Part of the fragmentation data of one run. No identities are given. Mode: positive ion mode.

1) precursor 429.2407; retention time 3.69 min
(86.0480 11);(130.0272 11);(132.0429 6);(144.0448 23);(157.0426 8);(158.0504 67);(159.0550 12);(171.0603 47);(199.0585 8);(227.1299 100);(228.1321 15);(284.1570 9);(298.1587 68);(299.1619 14);(312.1543 8);(316.1500 56);(317.1536 12);(429.2426 11)

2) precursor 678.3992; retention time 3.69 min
(116.0297 18);(183.1202 44);(185.0773 22);(211.1184 55);(212.0917 79);(213.0941 12);(229.1310 21);(240.0909 11);(325.1243 28);(325.1876 70);(326.1927 45);(327.1974 10);(353.1253 14);(353.1850 100);(354.1873 20);(563.3335 27);(564.3334 10);(678.3975 28)

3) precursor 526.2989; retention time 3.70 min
(116.0285 16);(144.0439 19);(158.0500 32);(171.0606 75);(181.0679 23);(215.1136 85);(216.1165 18);(227.1297 100);(228.1351 17);(229.1319 15);(268.1265 28);(284.1590 25);(312.1557 57);(395.2201 71);(396.2220 18);(413.2081 53);(414.2093 15);(526.3016 24)

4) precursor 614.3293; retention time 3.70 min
(70.0128 8);(116.0289 19);(183.1194 53);(184.1234 7);(194.0290 10);(211.1179 46);(212.1225 6);(229.1306 18);(259.0990 19);(260.1523 8);(261.1136 100);(262.1158 14);(287.0934 10);(289.1113 42);(290.1143 8);(326.1912 18);(360.1783 5);(386.1750 7)

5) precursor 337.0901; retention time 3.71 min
(70.0136 15);(84.0316 12);(105.0268 26);(110.0298 21);(116.0301 14);(129.0648 9);(130.0266 10);(183.1210 8);(185.0782 34);(193.0681 52);(195.0606 12);(197.9491 8);(212.0926 100);(213.0963 12);(222.0916 10);(292.9692 10);(325.1884 15);(337.0926 33)

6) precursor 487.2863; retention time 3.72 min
(70.0129 11);(105.0261 7);(132.0426 50);(188.1143 100);(189.1174 14);(215.1136 97);(216.1160 14);(217.1441 8);(229.1097 49);(230.1133 8);(245.1428 75);(246.1455 14);(257.1075 11);(273.1405 54);(274.1445 10);(374.1961 56);(375.1995 14);(487.2862 11)

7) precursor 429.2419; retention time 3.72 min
(86.0484 11);(130.0282 10);(132.0419 11);(144.0450 27);(157.0424 14);(158.0501 77);(159.0560 16);(171.0602 57);(172.0644 7);(199.0582 7);(210.1026 10);(227.1297 100);(228.1340 21);(298.1584 74);(299.1632 17);(312.1569 7);(316.1490 59);(317.1531 10)

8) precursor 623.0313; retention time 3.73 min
(289.9265 6);(331.9385 8);(351.9457 5);(353.9404 4);(393.9609 15);(413.9672 10);(415.9644 12);(455.9799 15);(457.9758 5);(475.9867 18);(477.9839 29);(540.0027 81);(541.0060 7);(558.0134 27);(623.0315 100)

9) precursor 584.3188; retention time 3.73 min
(70.0125 12);(116.0291 20);(145.9978 9);(164.0134 15);(183.1197 62);(197.1370 17);(211.1177 42);(225.1352 12);(229.1323 18);(231.1004 100);(232.1031 14);(259.0985 59);(260.1013 10);(263.1188 54);(326.1936 20);(356.1583 14);(360.1794 60);(361.1820 16)

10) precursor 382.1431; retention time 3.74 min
(70.0141 8);(86.0501 6);(105.0270 9);(110.0285 18);(116.0288 10);(120.0415 5);(125.0318 6);(134.0085 7);(155.0541 7);(182.0194 100);(183.1182 5);(184.0165 8);(185.0410 6);(194.0218 35);(212.1161 5);(250.0905 89);(251.0987 10);(272.1712 5)

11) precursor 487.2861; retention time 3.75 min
(70.0129 11);(105.0260 7);(132.0427 53);(155.0472 7);(188.1142 100);(189.1176 15);(215.1134 94);(216.1164 13);(229.1100 52);(230.1118 8);(245.1428 69);(246.1455 14);(257.1072 12);(273.1404 51);(274.1436 11);(374.1963 52);(375.1995 13);(487.2870 8)

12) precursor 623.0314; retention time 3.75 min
(289.9243 4);(331.9403 6);(351.9468 4);(353.9416 4);(393.9609 15);(413.9666 9);(415.9650 11);(455.9796 11);(475.9879 14);(477.9831 29);(540.0027 81);(541.0065 9);(558.0130 26);(623.0316 100)

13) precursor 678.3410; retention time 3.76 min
(116.0294 14);(183.1197 46);(211.1178 47);(212.0923 7);(229.1322 11);(233.1046 10);(258.0408 16);(261.1027 10);(325.1264 100);(325.1875 8);(326.1283 18);(326.1920 25);(327.1974 7);(353.1223 43);(353.1833 9);(354.1271 8);(376.1757 7);(450.1807 9)

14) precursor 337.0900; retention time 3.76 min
(70.0123 9);(98.9311 6);(105.0259 18);(110.0281 11);(116.0296 8);(120.0386 9);(123.0512 5);(132.0414 5);(197.9470 5);(212.0927 12);(214.1084 100);(215.1116 12);(215.9608 5);(225.0655 5);(258.0454 5);(292.9680 8);(325.1263 10);(337.0927 18)

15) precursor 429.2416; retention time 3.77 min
(86.0486 16);(110.0266 11);(116.0296 12);(120.0408 11);(130.0271 13);(144.0455 21);(157.0421 18);(158.0495 67);(171.0606 53);(199.0556 17);(227.1310 100);(228.1329 25);(298.1581 82);(299.1619 11);(306.1444 17);(316.1502 56);(317.1524 11);(427.2529 12)

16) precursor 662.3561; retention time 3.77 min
(70.0149 16);(112.0694 38);(116.0294 22);(120.0410 12);(229.1310 12);(233.1045 89);(234.1086 20);(244.1074 15);(259.1599 100);(260.1667 14);(261.1034 71);(262.1067 15);(279.1163 23);(287.1573 56);(288.1618 20);(376.1757 48);(377.1803 12);(384.2168 21)

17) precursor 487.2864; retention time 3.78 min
(70.0132 10);(105.0262 8);(132.0425 48);(188.1143 100);(189.1178 15);(215.1133 87);(216.1156 12);(217.1436 6);(229.1098 47);(230.1139 8);(245.1427 70);(246.1462 12);(257.1073 13);(273.1404 46);(274.1433 9);(374.1961 42);(375.1982 11);(487.2867 6)

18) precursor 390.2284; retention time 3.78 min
(105.0262 4);(120.0400 19);(130.0275 5);(131.0348 3);(132.0426 51);(133.0460 6);(143.0491 3);(188.1142 100);(189.1178 15);(217.1443 5);(231.1248 17);(232.1287 3);(245.1423 15);(246.1457 4);(273.1411 6);(277.1359 46);(278.1395 8);(390.2278 4)

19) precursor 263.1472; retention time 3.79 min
(69.0174 29);(79.0058 16);(81.0201 36);(83.0362 55);(93.0236 14);(95.0406 46);(97.0563 38);(98.9299 20);(105.0260 20);(107.0403 25);(111.0376 14);(121.0608 31);(135.0784 19);(163.1164 16);(181.1271 17);(217.1358 57);(245.1341 100);(246.1376 11)

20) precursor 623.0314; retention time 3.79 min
(116.0294 9);(183.1196 38);(206.0288 11);(211.1175 33);(273.1150 72);(301.1121 48);(326.1926 12);(393.9592 15);(398.1734 12);(413.9666 9);(415.9646 8);(455.9786 13);(475.9871 17);(477.9827 30);(540.0023 79);(541.0065 8);(558.0135 28);(623.0310 100)

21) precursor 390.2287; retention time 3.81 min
(105.0259 6);(117.0252 3);(120.0403 22);(129.0317 2);(130.0268 7);(132.0427 58);(133.0459 7);(143.0502 3);(159.0702 3);(171.0843 3);(188.1143 100);(189.1185 13);(231.1254 18);(232.1281 3);(245.1425 15);(273.1394 6);(277.1361 42);(278.1383 7)

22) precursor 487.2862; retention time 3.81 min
(105.0261 9);(132.0426 48);(188.1139 100);(189.0726 7);(189.1168 13);(215.1134 100);(216.1167 12);(217.1439 8);(229.1099 49);(230.1119 9);(245.1430 69);(246.1449 14);(257.1081 13);(273.1404 48);(274.1439 12);(374.1962 56);(375.1991 15);(487.2862 11)

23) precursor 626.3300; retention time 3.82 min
(70.0125 4);(116.0296 9);(183.1194 44);(184.1238 7);(206.0297 9);(211.1181 38);(229.1318 8);(273.1158 87);(274.1193 17);(301.1130 45);(302.1131 9);(326.1941 12);(398.1721 14);(399.1740 4);(541.0075 9);(563.3352 4);(623.0325 100);(624.0342 21)

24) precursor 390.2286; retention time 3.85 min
(86.0485 2);(105.0257 6);(120.0402 25);(130.0275 5);(131.0334 4);(132.0425 48);(133.0454 5);(143.0502 3);(159.0708 2);(188.1143 100);(189.1177 12);(217.1450 3);(231.1250 20);(232.1291 3);(245.1430 17);(273.1406 6);(277.1362 44);(278.1385 8)

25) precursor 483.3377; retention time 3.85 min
(157.0671 4);(158.0473 11);(159.0833 4);(199.1205 8);(209.1056 8);(211.1215 6);(213.1380 8);(227.1181 15);(227.1561 6);(319.2264 19);(320.2281 6);(337.2383 54);(338.2424 13);(412.2753 100);(413.2787 29);(414.2822 4);(430.2861 17);(431.2909 5)

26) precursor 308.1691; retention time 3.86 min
(97.0557 5);(103.0098 5);(120.0404 100);(121.0436 11);(131.0121 4);(146.0242 4);(149.0237 5);(166.0541 16)

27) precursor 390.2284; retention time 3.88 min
(105.0259 11);(118.0446 4);(119.0331 4);(120.0411 19);(130.0266 4);(132.0427 44);(148.9875 6);(188.1142 100);(189.1187 16);(217.1469 4);(231.1252 14);(245.1420 19);(267.0927 12);(268.0984 4);(273.1466 4);(277.1357 34);(278.1374 6);(390.2319 4)

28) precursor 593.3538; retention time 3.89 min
(86.0485 18);(120.0403 54);(130.0478 63);(157.0994 15);(185.1001 15);(203.1123 15);(214.0958 6);(232.1098 9);(233.1412 9);(244.1071 8);(250.1218 28);(261.1383 16);(278.1192 100);(278.1714 23);(279.1227 16);(316.2083 9);(324.1175 9);(391.2121 17)

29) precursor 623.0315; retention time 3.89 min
(287.9291 5);(289.9260 5);(291.9194 4);(331.9407 8);(351.9443 7);(359.1468 5);(393.9604 15);(413.9676 12);(415.9631 13);(455.9800 14);(457.9785 5);(475.9875 18);(477.9833 33);(540.0026 76);(541.0056 10);(558.0133 26);(623.0318 100)

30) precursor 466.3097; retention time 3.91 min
(120.0407 10);(158.0477 25);(159.0840 13);(185.1024 10);(199.1203 22);(209.1051 22);(211.1216 10);(213.1382 28);(225.1407 12);(227.1187 29);(227.1549 13);(229.1339 12);(319.2264 47);(320.2307 14);(337.2385 94);(338.2433 21);(412.2753 100);(413.2808 33)

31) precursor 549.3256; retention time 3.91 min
(86.0487 30);(120.0399 60);(121.0445 7);(132.0642 12);(157.1009 10);(185.0988 14);(203.1108 19);(204.1158 5);(206.0905 100);(207.0941 18);(229.1320 5);(234.0899 84);(235.0919 19);(316.2096 5);(347.1823 20);(348.1865 8);(518.1976 5);(546.2675 8)

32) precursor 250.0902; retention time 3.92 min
(98.0154 2);(105.0250 2);(106.9918 3);(109.0092 2);(110.0281 3);(133.0648 2);(134.0086 53);(152.0229 7);(164.9906 22);(166.9901 5);(167.9956 2);(182.0193 100);(183.0220 4);(184.0146 4);(194.0209 6);(250.0926 5)

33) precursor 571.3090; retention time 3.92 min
(86.0474 3);(120.0415 4);(132.0632 3);(211.1180 4);(211.1515 3);(229.1324 5);(263.1206 4);(341.1732 6);(342.1800 4);(387.1790 16);(388.1914 4);(414.1895 6);(440.2110 4);(458.2199 53);(459.2210 19);(460.2255 4);(569.3475 3);(571.3074 100)

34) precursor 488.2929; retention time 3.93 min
(86.0486 11);(116.0302 8);(132.0437 4);(144.0292 6);(170.0255 4);(173.0468 5);(188.1165 7);(211.1194 5);(229.1079 6);(229.1320 4);(231.1238 12);(245.1428 5);(259.1212 10);(273.1375 10);(289.1382 7);(326.2038 4);(470.2794 9);(488.2935 100)

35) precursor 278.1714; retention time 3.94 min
(91.0075 46);(105.0267 52);(115.0123 12);(117.0288 71);(129.0310 23);(155.0515 40);(178.0471 26);(179.0549 33);(191.0568 100);(192.0629 24);(193.0720 15);(203.0582 27);(204.0655 32);(205.0745 49);(218.0835 66);(233.1091 69);(234.1116 13);(278.1709 32)

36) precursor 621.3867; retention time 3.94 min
(120.0401 19);(158.0842 24);(203.1125 11);(260.1432 12);(278.1573 9);(288.1412 11);(306.1542 32);(331.9386 11);(393.9614 20);(413.9674 13);(415.9661 13);(419.2469 10);(455.9807 15);(475.9887 21);(477.9835 35);(540.0024 100);(541.0038 10);(558.0142 34)

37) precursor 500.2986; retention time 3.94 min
(121.0628 18);(125.9820 60);(147.0819 12);(177.0993 12);(201.1388 18);(203.1122 15);(208.0404 37);(211.1255 16);(215.1527 29);(229.1349 26);(231.1535 12);(243.1508 12);(321.2404 21);(339.2531 60);(340.2553 17);(370.1967 15);(464.2758 100);(465.2833 37)

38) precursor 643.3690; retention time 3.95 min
(70.0136 7);(116.0288 9);(120.0399 9);(183.1196 11);(211.1184 14);(229.1328 8);(235.0908 8);(259.1583 23);(263.1191 28);(287.1310 17);(315.1302 8);(360.1784 44);(361.1823 8);(459.2390 9);(527.2745 7);(530.2813 33);(531.2825 10);(643.3669 100)

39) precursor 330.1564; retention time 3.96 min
(84.0319 4);(86.0495 8);(104.9901 15);(105.0267 12);(110.0294 4);(120.0425 3);(122.0579 5);(149.0241 100);(176.0406 3);(188.1160 12);(213.1154 5);(214.0073 3);(233.0771 4);(234.1252 31);(263.0529 4);(272.1061 4);(321.1534 5);(321.6607 3)

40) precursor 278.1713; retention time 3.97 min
(91.0074 60);(105.0262 64);(117.0286 92);(129.0313 31);(155.0514 43);(178.0469 33);(179.0552 45);(191.0573 100);(192.0626 33);(193.0715 22);(203.0585 34);(204.0657 24);(205.0739 72);(217.0754 16);(218.0831 75);(233.1089 91);(234.1139 21);(278.1717 36)

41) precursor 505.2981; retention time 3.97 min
(86.0484 100);(87.0526 15);(116.0292 4);(120.0404 62);(121.0434 9);(129.0636 4);(132.0642 29);(157.1007 32);(162.0582 50);(185.0979 19);(190.0585 23);(203.1118 32);(204.1138 9);(303.1541 57);(304.1572 11);(374.1985 5);(375.1983 4);(503.3152 5)

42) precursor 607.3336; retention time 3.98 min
(86.0494 19);(116.0310 8);(120.0399 83);(144.0669 25);(145.0147 8);(183.1169 12);(185.0996 13);(203.1122 33);(229.1296 9);(233.1407 10);(264.1034 84);(264.1358 14);(265.1065 16);(292.1001 100);(292.1330 31);(293.1044 12);(316.2052 11);(405.1931 26)

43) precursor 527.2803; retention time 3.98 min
(70.0134 6);(116.0301 5);(120.0412 4);(169.1028 4);(297.1450 7);(298.1401 4);(310.1676 12);(311.1693 5);(325.1313 3);(343.1476 24);(344.1517 8);(368.1765 6);(413.1975 5);(414.1904 100);(415.1954 20);(416.1921 5);(481.2614 3);(527.2812 84)

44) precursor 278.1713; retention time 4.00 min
(91.0073 49);(98.9298 13);(105.0263 63);(117.0284 50);(129.0312 29);(155.0511 37);(178.0476 30);(179.0540 32);(191.0566 100);(192.0627 29);(193.0704 16);(203.0584 29);(204.0659 36);(205.0737 58);(218.0833 70);(233.1100 65);(234.1128 12);(278.1705 43)

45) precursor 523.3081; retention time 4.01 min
(70.0122 42);(86.0483 13);(116.0288 35);(120.0392 10);(147.9705 20);(169.1043 16);(170.0288 9);(184.1060 26);(197.0991 10);(203.1134 10);(303.1482 11);(309.1654 100);(310.1678 24);(343.1466 16);(368.1819 9);(414.1900 47);(486.2622 23);(487.2601 11)

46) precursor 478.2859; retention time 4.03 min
(86.0482 11);(120.0403 100);(121.0440 12);(189.0947 9);(244.1477 4);(262.1601 35);(263.1629 5);(290.1593 8);(291.1626 2)

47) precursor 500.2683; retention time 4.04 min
(116.0307 2);(120.0406 3);(132.0404 2);(188.1152 3);(245.1428 4);(273.1400 5);(297.1413 2);(312.1398 5);(330.1546 7);(343.1479 3);(358.1587 2);(397.2362 18);(398.2391 6);(400.1756 10);(401.1772 3);(443.2457 13);(444.2519 5);(500.2685 100)

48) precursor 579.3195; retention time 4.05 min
(110.0273 7);(116.9963 10);(132.0623 5);(185.1012 6);(234.1258 12);(236.0873 100);(237.0912 18);(262.1238 14);(301.1736 7);(331.1219 8);(335.1428 9);(349.1828 13);(377.1805 7);(382.1636 14);(432.2040 32);(433.2025 11);(434.1540 13);(435.1524 5)

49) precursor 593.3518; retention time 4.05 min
(86.0486 14);(120.0406 71);(132.0637 6);(132.9943 6);(173.0987 10);(201.0959 9);(216.1110 6);(219.1093 25);(229.1292 6);(234.1256 100);(235.1323 11);(250.1046 20);(262.1238 80);(263.1258 15);(314.1892 6);(337.0861 6);(375.2188 10);(434.1606 5)

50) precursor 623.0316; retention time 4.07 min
(136.0382 72);(157.0992 13);(185.0986 15);(203.1110 14);(278.1559 86);(279.1596 15);(306.1538 66);(307.1561 14);(331.9389 11);(393.9603 14);(415.9631 10);(419.2447 16);(455.9807 13);(475.9873 17);(477.9833 28);(540.0033 81);(558.0161 29);(623.0324 100)

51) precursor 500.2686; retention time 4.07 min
(110.0299 4);(116.0299 6);(120.0395 6);(129.0622 7);(188.1150 4);(243.0925 4);(245.1393 8);(246.1485 3);(273.1385 13);(284.1412 5);(312.1433 4);(316.1380 3);(397.2347 17);(398.2421 5);(400.1723 10);(443.2439 17);(444.2522 3);(500.2674 100)

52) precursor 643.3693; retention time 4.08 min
(110.0280 2);(116.0280 3);(136.0418 2);(211.1165 2);(229.1276 3);(240.1082 2);(287.1693 7);(337.0931 3);(430.1853 4);(441.2236 2);(459.2350 9);(484.2740 2);(530.2806 38);(531.2851 14);(543.2728 4);(579.3211 4);(641.3541 3);(643.3694 100)

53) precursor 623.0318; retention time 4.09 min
(120.0412 9);(136.0377 24);(158.0836 7);(203.1117 6);(278.1562 33);(306.1537 23);(331.9389 9);(351.9460 7);(393.9598 17);(413.9672 10);(415.9642 9);(455.9796 14);(475.9875 19);(477.9828 32);(540.0024 80);(541.0042 9);(558.0138 30);(623.0314 100)

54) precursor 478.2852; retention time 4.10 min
(86.0482 11);(110.0306 2);(120.0401 100);(121.0435 6);(189.0950 9);(233.1406 3);(244.1476 6);(262.1609 36);(263.1646 5);(290.1587 8);(291.1547 2)

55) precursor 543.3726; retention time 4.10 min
(86.0484 38);(87.0519 2);(132.0641 9);(157.1003 16);(182.1238 2);(185.0983 17);(186.1033 3);(200.1366 100);(201.1409 15);(203.1115 19);(204.1166 3);(228.1352 96);(229.1397 14);(316.2090 5);(341.2290 20);(342.2336 4);(412.2722 2)

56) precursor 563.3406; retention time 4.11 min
(86.0481 10);(120.0407 9);(157.0999 4);(185.0988 4);(200.1370 22);(203.1134 6);(228.1355 27);(234.1254 4);(262.1219 4);(335.2172 4);(341.2302 10);(380.2042 9);(381.2249 25);(406.2615 5);(434.2531 4);(452.2667 100);(453.2694 19);(493.2968 5)

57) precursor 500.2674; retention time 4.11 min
(70.0136 8);(110.0283 16);(120.0409 12);(129.0649 7);(170.0270 8);(188.1131 11);(245.1418 25);(273.1387 24);(291.1470 8);(330.1525 14);(387.1954 7);(397.2390 19);(398.2461 10);(400.1779 9);(419.2159 8);(443.2432 10);(464.1923 7);(500.2690 100)

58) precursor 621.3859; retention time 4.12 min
(86.0486 15);(120.0401 66);(136.0386 13);(158.0841 57);(185.0996 20);(203.1120 23);(233.1411 15);(260.1439 16);(261.1401 15);(278.1556 49);(306.1530 83);(307.1571 17);(393.9613 20);(455.9785 24);(475.9864 23);(477.9840 39);(540.0018 100);(558.0136 36)

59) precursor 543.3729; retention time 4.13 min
(86.0488 39);(120.0414 2);(132.0631 6);(133.0673 2);(157.0998 16);(185.0996 11);(199.1541 3);(200.1377 100);(201.1413 10);(203.1118 21);(204.1126 2);(228.1361 78);(229.1372 15);(316.2090 6);(316.9498 2);(341.2276 15);(342.2425 3);(412.2745 3)

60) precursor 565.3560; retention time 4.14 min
(86.0497 5);(120.0402 10);(155.0465 3);(229.1347 3);(234.1247 11);(262.1219 9);(262.1601 5);(335.2018 4);(337.0930 3);(355.2525 5);(381.2256 14);(406.2620 5);(451.2872 4);(452.2660 51);(453.2706 11);(465.2466 12);(493.2946 4);(565.3558 100)

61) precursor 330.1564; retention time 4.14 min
(84.0346 3);(86.0489 6);(95.0396 3);(104.9896 13);(107.0048 4);(145.0639 4);(149.0252 100);(150.0282 4);(175.0443 3);(224.0746 7);(236.0356 3);(255.1032 3);(260.1094 3);(272.1098 3);(286.1112 4);(305.0905 3);(321.1555 3);(330.1550 4)

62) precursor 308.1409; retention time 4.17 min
(86.0488 78);(120.0407 28);(166.0329 22);(175.0419 56);(202.0263 22);(202.0716 23);(218.0232 23);(220.0389 51);(224.0761 42);(236.0363 33);(238.0516 57);(245.0385 39);(260.1072 22);(263.0503 100);(272.1094 42);(281.0631 27);(281.1147 20);(308.1417 64)

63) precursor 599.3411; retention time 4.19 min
(120.0403 3);(234.1258 5);(262.1230 6);(343.1488 2);(369.2026 3);(375.2167 2);(414.1909 5);(415.2103 11);(416.2142 3);(440.2440 3);(468.2411 2);(486.2523 55);(487.2551 16);(488.2584 2);(527.2817 3);(543.2469 8);(544.2502 2);(599.3412 100)

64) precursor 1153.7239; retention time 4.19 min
(86.0485 5);(120.0403 3);(185.0986 11);(203.1119 10);(234.1259 17);(262.1232 89);(263.1266 14);(316.2076 33);(317.2106 6);(375.2164 100);(376.2203 24);(377.2238 4);(446.2578 59);(447.2614 16);(448.2646 3);(559.3464 5);(577.3588 14);(578.3611 5)

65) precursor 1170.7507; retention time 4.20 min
(262.1232 11);(316.2077 7);(375.2165 20);(376.2196 4);(446.2578 14);(447.2608 4);(577.3580 7);(578.3619 3);(599.3411 100);(600.3439 23)

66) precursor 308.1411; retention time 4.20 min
(86.0486 67);(120.0407 27);(147.0088 21);(175.0417 61);(202.0278 21);(202.0700 27);(220.0399 41);(224.0753 40);(236.0358 33);(238.0514 57);(245.0360 38);(251.1009 21);(263.0495 100);(272.1094 32);(277.0882 23);(281.0620 31);(281.1166 23);(308.1416 65)

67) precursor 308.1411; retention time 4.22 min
(86.0483 96);(120.0404 36);(166.0331 27);(175.0422 71);(202.0271 27);(202.0709 26);(218.0239 24);(220.0389 67);(224.0750 56);(236.0362 36);(238.0517 65);(245.0370 46);(251.1007 25);(263.0503 100);(272.1104 42);(281.0609 35);(281.1174 24);(308.1416 67)

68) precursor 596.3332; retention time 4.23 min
(86.0488 8);(120.0404 14);(185.0989 16);(203.1117 14);(234.1255 47);(235.1295 8);(262.1234 100);(263.1273 17);(316.2084 14);(375.2170 50);(376.2196 12);(414.1905 7);(415.2102 10);(446.2577 14);(486.2522 92);(487.2542 16);(527.2812 7);(543.2463 22)

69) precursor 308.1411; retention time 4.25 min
(86.0485 93);(166.0315 35);(175.0411 62);(202.0726 25);(213.0638 44);(218.0264 31);(220.0404 67);(224.0759 50);(236.0367 52);(238.0511 65);(245.0372 62);(251.1018 32);(260.1075 30);(263.0489 100);(272.1107 44);(277.0888 24);(281.0589 26);(308.1419 52)

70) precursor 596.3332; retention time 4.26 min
(86.0486 7);(120.0404 14);(157.0983 6);(185.0983 14);(203.1117 11);(234.1250 41);(235.1270 6);(262.1233 82);(263.1274 15);(316.2072 12);(375.2169 48);(376.2191 9);(415.2098 10);(440.2439 7);(446.2586 13);(486.2522 100);(487.2558 18);(527.2819 7)

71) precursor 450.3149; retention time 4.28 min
(133.0640 20);(135.0800 19);(147.0794 17);(149.0968 17);(158.0480 24);(161.0988 22);(177.0969 17);(201.1363 19);(211.1220 26);(213.1378 19);(215.1535 28);(229.1357 22);(229.1678 17);(321.2426 45);(339.2548 87);(340.2567 30);(414.2905 100);(415.2961 23)

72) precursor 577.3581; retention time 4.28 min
(86.0491 14);(120.0402 76);(121.0436 5);(132.0644 7);(157.0993 15);(185.0985 13);(203.1132 14);(214.0983 5);(233.1422 4);(234.1254 99);(235.1289 19);(236.0897 8);(262.1237 100);(263.1262 15);(278.1250 5);(375.2173 19);(376.2165 7);(466.2836 14)

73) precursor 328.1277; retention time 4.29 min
(149.0255 4);(215.0816 5);(227.0843 5);(229.0812 4);(238.0874 43);(239.0933 6);(245.0952 14);(257.0954 10);(259.0962 14);(268.1020 77);(269.1061 11);(275.1102 14);(280.1020 5);(287.1137 4);(289.1096 8);(298.1149 100);(299.1187 9);(328.1292 5)

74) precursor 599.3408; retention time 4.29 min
(120.0390 3);(263.1234 2);(276.1404 3);(369.2041 3);(414.1898 4);(415.2114 11);(416.2136 2);(440.2438 3);(484.2394 3);(485.2706 3);(486.2525 51);(487.2567 14);(488.2520 2);(527.2815 7);(528.2833 2);(543.2487 3);(597.3256 19);(599.3408 100)

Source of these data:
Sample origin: Photobacterium galatheae
MS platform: impact HD
Medium: DSMZ medium 535
Strain: DSM 100496
Extract: methanol
Setting: growth temperature 30 C
Data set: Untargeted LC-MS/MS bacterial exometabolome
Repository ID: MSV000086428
